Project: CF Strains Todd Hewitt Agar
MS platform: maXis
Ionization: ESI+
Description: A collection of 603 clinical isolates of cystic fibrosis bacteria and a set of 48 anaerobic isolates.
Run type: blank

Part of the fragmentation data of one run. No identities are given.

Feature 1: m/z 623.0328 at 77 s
Dominant, >60%: 256.976, 270.934, 279.183, 306.979, 333.977, 348.014, 353.953, 458.001, 460.937, 472.870, 478.006, 500.550, 621.056, 623.035

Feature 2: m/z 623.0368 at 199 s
Dominant, >60%: 393.967
Major, 25-60%: 167.018, 274.934, 296.972, 349.994, 367.890, 400.277, 411.741, 436.046, 477.976, 527.262, 540.093, 540.985, 621.007

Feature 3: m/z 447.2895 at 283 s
Dominant, >60%: 447.293
Minor, 5-25%: 84.082, 163.085, 211.927, 221.109, 223.028, 223.111, 233.054, 285.022, 326.144, 331.218, 332.928, 344.983, 388.231

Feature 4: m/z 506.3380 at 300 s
Dominant, >60%: 506.334
Major, 25-60%: 83.023, 118.090, 202.258, 211.063, 296.914, 305.956, 328.813, 333.033, 343.239, 370.858, 373.028, 391.066, 417.928

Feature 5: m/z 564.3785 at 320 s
Dominant, >60%: 564.377
Major, 25-60%: 103.859, 117.997, 245.068, 250.114, 302.786, 366.697, 373.074, 374.885, 433.936, 448.871, 471.872, 520.129, 525.078

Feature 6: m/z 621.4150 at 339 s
Dominant, >60%: 621.415
Minor, 5-25%: 115.957, 172.953, 230.246, 338.128, 378.848, 416.957, 447.023, 476.013, 478.919, 547.231, 558.006, 585.667, 599.021

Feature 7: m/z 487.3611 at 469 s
Dominant, >60%: 487.361
Minor, 5-25%: 127.042, 158.961, 228.792, 247.959, 284.858, 291.163, 315.078, 329.199, 332.932, 342.978, 369.069, 437.197, 484.361

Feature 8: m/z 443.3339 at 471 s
Dominant, >60%: 443.335
Minor, 5-25%: 85.080, 135.003, 176.065, 182.947, 201.127, 258.026, 298.289, 321.219, 326.004, 343.214, 347.229, 352.673, 399.238

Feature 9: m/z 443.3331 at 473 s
Dominant, >60%: 443.332
Minor, 5-25%: 152.966, 175.130, 176.076, 211.930, 217.113, 248.031, 295.983, 307.743, 323.232, 351.099, 352.427, 359.240, 441.301

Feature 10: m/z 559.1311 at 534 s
Dominant, >60%: 559.135
Minor, 5-25%: 46.031, 87.045, 138.956, 140.966, 146.936, 205.056, 252.882, 302.144, 357.057, 373.106, 376.068, 388.917, 393.301

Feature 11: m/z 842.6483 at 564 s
Dominant, >60%: 842.643
Minor, 5-25%: 223.094, 251.052, 281.099, 307.331, 355.062, 355.167, 389.254, 444.116, 502.888, 648.082, 706.461, 794.719, 838.485

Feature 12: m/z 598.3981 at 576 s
Dominant, >60%: 598.398
Major, 25-60%: 144.078
Minor, 5-25%: 133.087, 166.089, 186.120, 188.105, 189.022, 193.114, 289.067, 317.092, 362.238, 399.272, 465.344, 528.980

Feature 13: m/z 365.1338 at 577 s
Dominant, >60%: 81.073, 95.082, 131.086, 162.066, 166.151, 184.164, 184.883, 185.134, 196.070, 305.206, 313.112, 347.158
Major, 25-60%: 324.215, 352.385

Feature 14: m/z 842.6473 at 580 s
Dominant, >60%: 842.644
Minor, 5-25%: 132.104, 183.208, 186.104, 215.111, 266.165, 297.089, 297.116, 336.140, 337.150, 480.313, 592.370, 747.483, 840.634

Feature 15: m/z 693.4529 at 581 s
Dominant, >60%: 693.456
Minor, 5-25%: 195.150, 227.127, 329.243, 437.223, 438.219, 483.361, 505.352, 506.356, 651.035, 691.437, 691.514, 691.552
Trace, <5%: 332.290

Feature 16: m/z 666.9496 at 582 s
Dominant, >60%: 87.045, 175.130, 203.127, 229.143
Major, 25-60%: 200.122, 204.140, 261.166, 304.692, 319.218, 371.245, 621.527, 664.448, 664.462, 665.429

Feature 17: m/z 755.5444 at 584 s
Dominant, >60%: 186.123
Major, 25-60%: 117.091, 175.135, 215.137, 323.187, 755.534
Minor, 5-25%: 244.164, 287.181, 291.220, 360.240, 395.274, 470.315, 711.527, 751.521

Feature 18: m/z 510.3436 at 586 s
Dominant, >60%: 510.350
Major, 25-60%: 256.261, 371.158
Minor, 5-25%: 116.081, 133.083, 140.080, 210.146, 227.093, 228.230, 272.967, 343.138, 468.179, 469.384, 507.335

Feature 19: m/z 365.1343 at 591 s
Dominant, >60%: 63.039, 162.015, 183.197, 184.176, 233.079, 279.193, 314.161, 318.758, 350.329
Major, 25-60%: 152.140, 252.114, 263.160, 316.236, 349.312

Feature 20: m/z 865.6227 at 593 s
Dominant, >60%: 865.627
Minor, 5-25%: 167.034, 177.111, 200.127, 258.141, 284.811, 336.154, 375.151, 391.288, 453.834, 523.212, 592.368, 606.332, 861.757

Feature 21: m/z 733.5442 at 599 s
Dominant, >60%: 591.531, 733.543
Minor, 5-25%: 108.089, 137.134, 165.161, 186.122, 307.269, 322.310, 360.745, 472.140, 505.673, 518.308, 592.536, 592.621

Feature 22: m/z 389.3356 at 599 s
Dominant, >60%: 149.023
Major, 25-60%: 341.190
Minor, 5-25%: 80.947, 121.026, 123.120, 150.026, 184.885, 254.275, 284.181, 342.202, 349.157, 387.198, 387.241, 389.333

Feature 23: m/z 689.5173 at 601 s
Dominant, >60%: 689.519
Minor, 5-25%: 149.147, 156.890, 186.120, 215.155, 265.164, 312.149, 353.279, 394.769, 551.508, 686.439, 686.567, 687.318, 687.447

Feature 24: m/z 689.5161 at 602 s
Dominant, >60%: 689.516
Minor, 5-25%: 87.044, 186.128, 194.124, 216.923, 365.066, 445.953, 451.119, 465.280, 467.195, 549.482, 628.989, 686.445, 686.786

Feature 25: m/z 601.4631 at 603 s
Dominant, >60%: 601.463
Minor, 5-25%: 90.064, 117.086, 137.106, 147.117, 177.111, 285.805, 312.293, 371.168, 373.193, 405.172, 451.279, 465.348, 598.904

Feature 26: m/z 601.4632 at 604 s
Dominant, >60%: 601.464
Minor, 5-25%: 124.083, 159.066, 177.169, 204.109, 341.363, 363.218, 395.293, 407.163, 457.308, 493.516, 557.430, 599.411, 599.516

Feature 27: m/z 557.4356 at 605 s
Dominant, >60%: 557.437
Minor, 5-25%: 133.083, 186.896, 227.177, 284.822, 315.155, 333.102, 414.286, 469.306, 515.318, 553.742, 554.366, 554.396, 554.881

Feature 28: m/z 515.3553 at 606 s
Dominant, >60%: 513.409
Major, 25-60%: 515.356
Minor, 5-25%: 140.033, 173.079, 175.222, 239.148, 284.325, 293.063, 301.208, 371.157, 372.165, 427.282, 471.082, 513.508

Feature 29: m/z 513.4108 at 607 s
Dominant, >60%: 513.410
Minor, 5-25%: 122.094, 160.116, 184.885, 247.164, 256.259, 265.115, 311.292, 408.790
Trace, <5%: 271.153, 275.983, 327.197, 354.811, 381.818

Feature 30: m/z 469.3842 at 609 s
Dominant, >60%: 469.384
Minor, 5-25%: 93.067, 130.159, 198.966, 239.727, 262.023, 270.251, 287.168, 288.203, 305.070, 355.069, 356.077, 466.563, 467.198

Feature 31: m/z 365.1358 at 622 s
Dominant, >60%: 95.084, 105.070, 107.050, 107.973, 109.104, 182.893, 183.184, 284.294, 290.248, 305.133, 309.129, 324.323, 352.401, 363.162

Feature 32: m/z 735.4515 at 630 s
Dominant, >60%: 735.446
Minor, 5-25%: 99.084, 117.094, 118.049, 135.121, 158.966, 175.130, 239.239, 279.203, 331.229, 389.129, 592.534, 673.617, 733.666

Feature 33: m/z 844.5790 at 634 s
Dominant, >60%: 844.578
Minor, 5-25%: 117.090, 137.108, 157.129, 186.127, 215.145, 218.992, 245.165, 291.224, 331.226, 332.225, 489.317, 841.638, 842.644

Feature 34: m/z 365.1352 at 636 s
Dominant, >60%: 95.084, 116.053, 149.135, 156.183, 179.072, 183.187, 197.160, 284.298, 285.298, 335.349
Major, 25-60%: 135.086, 166.148, 305.168, 307.304

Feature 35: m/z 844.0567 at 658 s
Dominant, >60%: 844.047
Major, 25-60%: 87.048, 145.086, 200.120, 201.129, 215.143, 255.154, 258.159, 414.251, 431.877, 841.082, 842.096
Minor, 5-25%: 261.176, 288.183

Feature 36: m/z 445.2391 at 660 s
Dominant, >60%: 445.238
Minor, 5-25%: 107.965, 149.030, 175.030, 190.169, 230.174, 231.104, 283.149, 341.195, 342.191, 363.757, 399.240, 435.320, 443.342

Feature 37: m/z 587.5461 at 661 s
Dominant, >60%: 587.551
Minor, 5-25%: 184.926, 204.982, 216.920, 233.179, 319.231, 323.962, 360.236, 389.250, 468.037, 471.341, 545.484, 565.367, 584.447

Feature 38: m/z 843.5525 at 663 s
Dominant, >60%: 843.554
Major, 25-60%: 200.122, 203.127, 229.142, 841.576
Minor, 5-25%: 87.044, 115.083, 117.092, 145.086, 229.171, 237.810, 258.158, 261.168, 841.078

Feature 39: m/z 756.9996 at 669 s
Dominant, >60%: 81.030, 99.082, 117.090, 157.123, 181.056, 185.115, 206.143, 258.160, 273.200, 316.208, 462.997, 715.521, 754.025, 754.303

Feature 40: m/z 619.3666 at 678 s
Dominant, >60%: 619.365
Major, 25-60%: 574.354
Minor, 5-25%: 109.102, 184.894, 189.074, 226.959, 241.104, 257.136, 292.277, 316.070, 333.186, 407.132, 485.380, 617.576

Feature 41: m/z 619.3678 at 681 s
Dominant, >60%: 619.369
Minor, 5-25%: 168.078, 209.112, 217.931, 228.140, 270.970, 284.989, 313.214, 331.175, 381.924, 475.828, 573.366, 617.396, 617.450

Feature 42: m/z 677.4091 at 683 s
Dominant, >60%: 677.409
Minor, 5-25%: 100.074, 107.965, 135.049, 194.018, 204.067, 309.164, 339.270, 354.902, 357.231, 563.436, 674.536, 674.616, 675.543

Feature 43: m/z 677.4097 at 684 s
Dominant, >60%: 677.402
Major, 25-60%: 675.544
Minor, 5-25%: 133.106, 162.056, 163.052, 182.056, 393.242, 421.443, 553.379, 652.437, 673.547, 674.139, 674.551, 675.426

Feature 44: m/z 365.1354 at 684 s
Dominant, >60%: 162.999, 183.196, 184.886, 232.109, 349.324
Major, 25-60%: 162.049, 184.170, 188.114, 202.053, 226.956, 284.298, 322.168, 324.323, 350.326

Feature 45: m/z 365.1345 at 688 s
Dominant, >60%: 120.080, 151.066, 183.190, 184.887, 347.332, 363.191
Major, 25-60%: 111.044, 162.048, 195.097, 237.148, 324.330, 349.321, 363.164

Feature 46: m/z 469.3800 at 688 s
Dominant, >60%: 283.263, 467.541, 469.385
Major, 25-60%: 172.115, 208.891, 237.993, 253.018, 307.154, 311.086, 332.153, 353.286, 466.988, 467.078, 467.207

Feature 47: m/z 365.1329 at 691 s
Dominant, >60%: 85.101, 158.973, 183.184, 183.211, 184.877, 231.050, 239.751, 279.243, 319.153, 338.340, 348.059, 349.325, 363.211, 365.131

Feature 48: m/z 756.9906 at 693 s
Dominant, >60%: 130.157, 157.104, 162.915, 200.120, 214.141, 234.843, 243.174, 253.072, 271.082, 273.184, 380.239, 714.516, 753.645, 754.531

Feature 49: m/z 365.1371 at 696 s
Dominant, >60%: 90.979, 95.084, 110.099, 130.155, 147.052, 161.093, 162.051, 163.002, 167.059, 183.187, 184.883, 192.044, 287.792, 363.162

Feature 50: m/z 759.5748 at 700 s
Dominant, >60%: 759.574
Minor, 5-25%: 106.952, 133.107, 210.054, 229.148, 394.256, 414.247, 467.210, 617.433, 756.481, 757.005, 757.508, 757.606, 758.032

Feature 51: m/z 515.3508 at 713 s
Dominant, >60%: 515.354
Minor, 5-25%: 176.073, 203.065, 255.055, 257.269, 283.261, 342.013, 343.268, 445.289, 487.321, 512.391, 512.512, 513.345, 513.410

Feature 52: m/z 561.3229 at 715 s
Dominant, >60%: 559.381, 559.518, 561.325
Minor, 5-25%: 89.061, 107.963, 134.016, 175.034, 190.907, 237.225, 259.209, 265.105, 277.137, 446.381, 517.286

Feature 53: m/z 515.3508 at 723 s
Dominant, >60%: 515.355
Minor, 5-25%: 166.130, 176.065, 184.885, 256.255, 283.260, 313.204, 320.952, 323.160, 385.065, 472.304, 473.393, 495.302, 513.416

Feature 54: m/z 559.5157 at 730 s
Dominant, >60%: 559.512
Major, 25-60%: 515.326, 557.438
Minor, 5-25%: 88.045, 140.964, 173.019, 184.983, 288.994, 314.384, 331.212, 368.971, 457.279, 534.896, 557.482

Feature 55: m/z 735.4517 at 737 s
Dominant, >60%: 735.457
Minor, 5-25%: 89.059, 163.003, 176.067, 177.116, 265.186, 299.186, 310.833, 320.881, 383.093, 441.037, 461.962, 577.317, 733.538

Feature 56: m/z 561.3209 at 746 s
Dominant, >60%: 561.323
Major, 25-60%: 559.381, 559.518
Minor, 5-25%: 158.963, 162.053, 184.893, 188.102, 226.953, 253.967, 284.077, 301.001, 494.338, 555.475, 559.471

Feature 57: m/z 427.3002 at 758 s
Dominant, >60%: 427.298
Major, 25-60%: 425.351
Minor, 5-25%: 116.053, 158.963, 165.048, 176.062, 184.982, 218.204, 242.192, 244.729, 273.134, 311.291, 346.169, 425.288

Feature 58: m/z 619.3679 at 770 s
Dominant, >60%: 174.047, 193.017, 194.021, 404.996, 617.386
Major, 25-60%: 135.003, 173.018, 220.973, 243.940, 308.315, 342.967, 425.016, 504.573, 548.962

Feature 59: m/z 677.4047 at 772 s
Dominant, >60%: 677.404
Major, 25-60%: 675.548
Minor, 5-25%: 109.102, 177.162, 191.936, 233.191, 261.168, 360.292, 380.239, 397.068, 398.073, 414.979, 474.983, 653.453

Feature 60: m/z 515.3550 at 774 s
Dominant, >60%: 515.354
Major, 25-60%: 176.064, 256.262, 513.397
Minor, 5-25%: 90.977, 107.968, 116.045, 124.117, 175.033, 226.955, 284.278, 297.216, 330.080, 512.511
